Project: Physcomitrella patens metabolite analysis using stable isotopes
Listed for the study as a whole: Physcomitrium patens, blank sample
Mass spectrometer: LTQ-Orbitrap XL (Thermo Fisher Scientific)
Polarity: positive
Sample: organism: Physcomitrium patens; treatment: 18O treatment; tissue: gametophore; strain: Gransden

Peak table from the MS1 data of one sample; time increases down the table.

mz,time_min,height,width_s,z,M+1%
350.134,13.68,5.7e5,13,1,9
352.138,13.68,5.6e5,9,-,-
557.208,13.68,5.4e5,6,-,-
296.134,13.68,4.3e5,9,1,30
117.055,13.68,3.8e5,9,-,-
328.160,13.68,1.8e5,9,1,18
442.138,13.68,1.6e5,13,1,16
559.212,13.68,1.4e5,6,-,-
609.203,13.68,1.3e5,7,-,-
433.193,13.71,5.5e5,9,1,20
323.117,13.71,2.6e5,7,-,-
203.139,13.71,2.1e5,12,1,11
172.130,13.75,3.0e5,8,2,17
189.123,13.75,1.9e5,7,-,-
338.145,13.75,1.3e5,7,-,-
297.118,13.80,3.0e5,7,1,12
598.180,13.80,2.5e5,6,-,-
285.083,13.80,2.2e5,6,-,-
135.065,13.80,2.1e5,7,-,-
122.027,13.80,1.8e5,7,-,-
327.220,13.80,1.5e5,6,2,31
306.078,13.80,1.5e5,7,-,-
311.207,13.82,2.6e5,7,2,38
179.162,13.82,2.4e5,6,-,-
370.153,13.82,1.9e5,7,-,-
170.652,13.82,1.6e5,6,2,24
594.261,13.82,1.2e5,7,-,-
582.185,13.85,5.2e5,7,1,28
217.155,13.87,3.2e5,9,-,-
307.169,13.87,2.0e5,6,-,-
319.223,13.90,4.4e5,11,2,31
163.146,13.90,3.7e5,9,2,17
772.298,13.90,3.0e5,11,-,-
386.653,13.90,1.7e5,11,2,35
163.160,13.90,1.4e5,19,2,17
163.165,13.90,1.3e5,14,-,-
267.144,13.90,1.2e5,8,-,-
331.096,13.90,1.2e5,9,-,-
234.097,13.90,1.2e5,12,-,-
578.266,13.92,8.5e5,9,1,20
326.294,13.92,2.7e5,16,1,33
443.268,13.92,1.8e5,8,-,-
163.656,13.92,1.8e5,14,-,-
485.180,13.92,1.6e5,8,-,-
399.186,13.92,1.6e5,9,-,-
420.096,13.92,1.5e5,6,-,-
224.176,13.92,1.3e5,17,-,-
252.207,13.95,6.9e5,17,1,16
119.070,13.95,5.9e5,19,-,-
163.155,13.95,5.8e5,18,2,13
253.082,13.95,4.2e5,11,1,14
163.144,13.95,3.4e5,9,2,18
186.076,13.95,3.4e5,11,-,-
163.159,13.95,3.0e5,9,2,25
266.223,13.95,3.0e5,19,1,15
210.160,13.95,2.4e5,17,1,15
163.141,13.95,2.3e5,8,2,14
163.161,13.95,2.1e5,8,2,12
325.306,13.95,2.1e5,13,1,20
533.198,13.95,1.4e5,8,1,28
181.134,13.95,1.3e5,8,2,18
163.167,13.95,1.3e5,9,2,20
163.140,13.95,1.2e5,24,2,25
163.135,13.95,1.2e5,8,2,30
727.283,13.98,2.4e5,8,2,58
163.164,13.98,1.8e5,19,2,15
163.139,13.98,1.7e5,10,2,18
163.136,13.98,1.4e5,14,2,23
321.112,14.00,5.8e5,15,-,-
325.303,14.00,2.3e5,16,1,19
325.287,14.00,2.0e5,10,-,-
442.138,14.00,2.0e5,7,-,-
263.096,14.00,1.4e5,11,-,-
275.160,14.03,1.5e5,8,-,-
302.186,14.11,1.2e5,6,-,-
468.257,14.14,8.5e5,7,2,51
655.391,14.14,5.9e5,8,1,26
772.299,14.14,3.1e5,8,1,34
608.315,14.14,3.1e5,7,1,34
188.145,14.14,2.7e5,8,2,40
443.268,14.14,2.0e5,7,2,47
851.352,14.14,1.2e5,8,-,-
588.199,14.14,1.2e5,10,2,59
399.186,14.17,6.0e5,8,1,20
319.079,14.17,5.1e5,10,1,8
326.181,14.17,4.1e5,10,1,13
443.176,14.17,3.7e5,10,1,14
299.147,14.17,3.6e5,8,-,-
343.205,14.17,2.6e5,8,2,25
599.195,14.17,2.4e5,8,1,21
356.155,14.17,2.3e5,10,-,-
615.159,14.17,2.1e5,15,1,25
234.097,14.17,1.8e5,8,-,-
188.538,14.17,1.8e5,16,2,20
583.221,14.17,1.4e5,7,-,-
325.113,14.17,1.4e5,10,-,-
318.215,14.20,1.4e5,12,2,32
286.140,14.20,1.2e5,13,-,-
101.060,14.23,6.0e5,12,-,-
149.081,14.23,4.3e5,8,-,-
